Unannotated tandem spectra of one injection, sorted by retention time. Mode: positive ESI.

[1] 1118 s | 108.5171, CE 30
50.0185 594 | 53.9010 629 | 54.6409 671 | 58.1423 677 | 58.2263 649 | 62.3586 658 | 62.4290 618 | 69.1209 650 | 97.4252 999 | 104.7569 601

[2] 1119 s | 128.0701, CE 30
57.2098 667 | 58.0094 679 | 70.9914 999 | 84.4130 787

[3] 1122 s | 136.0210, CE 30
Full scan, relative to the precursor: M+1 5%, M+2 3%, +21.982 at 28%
56.0540 104 | 127.9294 110 | 130.0862 113 | 136.0212 999

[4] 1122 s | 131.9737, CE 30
64.3227 615 | 86.0960 999 | 88.2947 591 | 105.6990 651

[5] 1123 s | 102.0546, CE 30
51.5708 815 | 60.5984 999 | 67.7058 863 | 76.9887 929 | 97.4252 930

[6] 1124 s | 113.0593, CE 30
54.7811 736 | 57.8380 655 | 66.6663 733 | 92.5556 860 | 110.3573 999 | 111.0892 725

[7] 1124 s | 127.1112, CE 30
53.3401 837 | 54.0745 892 | 63.1461 950 | 69.4825 821 | 114.8484 999

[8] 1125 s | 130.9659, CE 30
94.2680 999 | 96.7212 924 | 112.6709 922

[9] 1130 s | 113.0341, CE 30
63.5770 803 | 87.3045 760 | 95.0424 999 | 97.4249 859 | 101.2701 991 | 106.1580 812

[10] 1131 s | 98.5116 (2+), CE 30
55.0547 151 | 57.9352 202 | 70.0653 176 | 72.9373 282 | 79.0543 325 | 81.0700 999 | 87.0039 252 | 113.9633 260 | 116.9942 133 | 131.9734 133

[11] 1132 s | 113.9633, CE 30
51.5390 999

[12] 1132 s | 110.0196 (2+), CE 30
63.0418 839 | 76.9977 856 | 123.1627 999 | 132.6620 784 | 138.2997 905 | 164.3179 782 | 189.6596 880

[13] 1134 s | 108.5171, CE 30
55.7104 523 | 56.5719 517 | 70.0077 954 | 73.8133 519 | 75.5057 556 | 97.4253 999

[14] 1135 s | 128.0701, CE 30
55.4439 593 | 56.3492 643 | 56.6078 675 | 70.3947 822 | 70.3980 999

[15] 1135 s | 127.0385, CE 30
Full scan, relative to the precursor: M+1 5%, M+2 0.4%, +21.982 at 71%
55.7159 272 | 69.0270 999 | 83.1107 261 | 97.4220 473 | 97.4273 372

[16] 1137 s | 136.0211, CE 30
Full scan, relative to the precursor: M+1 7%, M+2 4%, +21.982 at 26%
63.8216 132 | 71.0041 157 | 71.7748 153 | 97.4221 161 | 97.8883 139 | 136.0213 999

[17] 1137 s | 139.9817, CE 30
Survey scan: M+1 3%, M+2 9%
54.2340 110 | 84.5403 115 | 87.2574 107 | 116.9658 999 | 137.7800 118 | 139.9824 430

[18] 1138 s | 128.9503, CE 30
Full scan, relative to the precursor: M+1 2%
67.0454 773 | 71.4476 999 | 78.5838 766 | 84.7141 795

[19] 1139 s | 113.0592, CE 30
60.9876 999 | 86.9582 970 | 100.9306 913 | 101.0328 847

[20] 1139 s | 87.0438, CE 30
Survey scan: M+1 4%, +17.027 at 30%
53.0391 103 | 59.0495 125 | 70.0654 999 | 71.0495 110 | 87.0439 268

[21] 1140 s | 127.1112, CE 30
50.9515 716 | 54.9864 999 | 59.1148 613 | 60.5450 622 | 71.7739 697 | 113.2538 770

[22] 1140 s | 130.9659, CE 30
58.7315 999 | 74.9881 752 | 96.5180 953 | 97.4022 912 | 113.0894 853

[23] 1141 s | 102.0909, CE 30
56.4788 898 | 70.4396 999 | 82.4609 940

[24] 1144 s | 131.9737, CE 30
83.1080 971 | 86.0961 915 | 111.8447 894 | 113.9636 999

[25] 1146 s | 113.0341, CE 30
57.8786 942 | 66.4540 999 | 68.9960 924 | 70.1037 901 | 79.6618 922 | 104.4491 901

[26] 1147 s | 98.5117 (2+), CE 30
55.0547 146 | 57.9353 204 | 70.0654 190 | 72.9374 249 | 79.0545 307 | 81.0699 999 | 87.0039 103 | 90.9477 128 | 113.9634 221 | 131.9736 146

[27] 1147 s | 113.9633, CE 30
52.3784 852 | 78.2490 949 | 84.6837 999 | 92.7903 951

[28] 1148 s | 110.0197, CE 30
58.2070 750 | 87.1126 999

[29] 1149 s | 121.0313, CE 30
57.3402 815 | 58.3530 798 | 74.8758 999 | 82.3677 957 | 87.4006 856

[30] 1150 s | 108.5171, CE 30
61.5046 535 | 68.9345 809 | 68.9376 999 | 97.4228 871

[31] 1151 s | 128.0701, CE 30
70.9891 999 | 70.9937 720

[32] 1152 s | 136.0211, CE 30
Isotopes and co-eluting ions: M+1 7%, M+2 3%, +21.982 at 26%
56.8673 193 | 64.2275 194 | 69.9483 287 | 75.0103 180 | 95.7862 213 | 136.0213 999

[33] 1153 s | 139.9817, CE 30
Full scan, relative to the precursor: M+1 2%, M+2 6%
60.8589 104 | 64.8051 101 | 70.8537 110 | 97.9525 102 | 116.9657 999 | 139.9819 578

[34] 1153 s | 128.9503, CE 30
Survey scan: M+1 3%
60.2050 782 | 61.0685 927 | 62.1262 876 | 69.9480 999 | 73.1181 786

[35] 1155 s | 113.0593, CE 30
55.7468 999 | 69.1633 834

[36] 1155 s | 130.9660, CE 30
67.8556 732 | 71.3539 999 | 79.8537 738 | 98.6582 780

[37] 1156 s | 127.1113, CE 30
87.6141 920 | 113.0121 999

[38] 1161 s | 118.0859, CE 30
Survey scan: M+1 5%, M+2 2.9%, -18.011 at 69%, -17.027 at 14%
65.1484 999 | 104.7485 920 | 106.9113 978 | 112.7846 975

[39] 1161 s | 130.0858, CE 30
65.4845 999 | 77.9047 904 | 82.2422 968 | 88.0852 962

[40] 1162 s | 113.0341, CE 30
76.4233 999

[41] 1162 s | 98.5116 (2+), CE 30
53.0391 136 | 55.0546 173 | 57.9352 291 | 70.0654 198 | 71.0493 136 | 72.9374 312 | 79.0543 266 | 81.0700 999 | 113.9633 290 | 131.9739 107

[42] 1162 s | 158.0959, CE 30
55.9349 999 | 72.9374 143 | 97.0075 150 | 125.0022 388 | 125.9609 171 | 128.9505 476 | 135.9452 229 | 146.9611 747 | 153.9557 332 | 158.0962 914

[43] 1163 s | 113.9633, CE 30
53.4747 701 | 63.0951 753 | 88.2317 999

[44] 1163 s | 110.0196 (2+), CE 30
60.4600 871 | 97.4235 999 | 119.1192 915 | 129.5950 881

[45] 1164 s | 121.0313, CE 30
60.5413 999 | 81.9157 846

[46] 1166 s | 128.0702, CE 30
75.9376 986 | 105.7823 999

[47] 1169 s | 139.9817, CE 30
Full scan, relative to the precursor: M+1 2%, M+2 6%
76.0943 108 | 80.9449 149 | 116.9655 999 | 139.9810 722

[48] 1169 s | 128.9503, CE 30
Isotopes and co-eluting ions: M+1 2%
50.0194 845 | 50.9390 999 | 53.4218 834 | 76.6843 938 | 84.4036 946 | 88.3030 929

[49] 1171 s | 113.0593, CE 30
54.7368 808 | 60.5196 819 | 64.2098 670 | 97.4235 999 | 107.4924 692

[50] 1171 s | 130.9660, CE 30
58.1665 771 | 62.3396 876 | 71.3538 999 | 81.8000 906 | 127.3171 954

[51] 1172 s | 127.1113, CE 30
50.4834 829 | 61.9838 983 | 68.3331 870 | 97.4218 999

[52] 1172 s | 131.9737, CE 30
50.0423 921 | 57.2632 808 | 57.2953 818 | 65.1064 830 | 70.9919 858 | 76.1473 962 | 86.4138 921 | 88.6913 890 | 106.6804 875 | 115.4929 999

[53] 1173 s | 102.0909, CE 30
58.6875 836 | 60.5051 771 | 76.6967 919 | 80.9332 999

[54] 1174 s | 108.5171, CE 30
51.4142 823 | 52.6772 854 | 68.8247 826 | 73.5922 999

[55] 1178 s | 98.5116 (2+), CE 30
55.0548 103 | 57.9354 152 | 70.0654 130 | 72.9375 296 | 79.0542 302 | 81.0699 999 | 87.0042 116 | 97.0093 129 | 113.9635 206 | 131.9740 149

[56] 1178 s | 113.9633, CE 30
57.0649 975 | 60.4504 863 | 63.7653 830 | 75.2378 812 | 82.2084 952 | 105.1477 864 | 109.0357 999

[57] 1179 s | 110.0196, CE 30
53.7538 423 | 55.3937 461 | 56.5387 460 | 69.0763 502 | 69.5451 999 | 87.7879 412 | 90.0251 526 | 90.3318 488 | 91.0945 470 | 97.4246 774

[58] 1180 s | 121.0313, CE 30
52.8585 747 | 74.8258 772 | 77.5953 771 | 78.7165 770 | 96.0794 999

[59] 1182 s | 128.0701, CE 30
66.2271 466 | 68.7558 412 | 69.4969 999 | 96.0934 424 | 97.4228 837 | 107.5058 428

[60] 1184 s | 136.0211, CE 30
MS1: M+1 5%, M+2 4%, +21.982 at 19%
51.4246 165 | 53.7545 172 | 58.2572 170 | 59.8740 164 | 72.4930 206 | 74.2020 182 | 82.7017 207 | 85.5438 193 | 86.0513 176 | 136.0213 999

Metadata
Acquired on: Thermo Scientific Q Exactive Plus
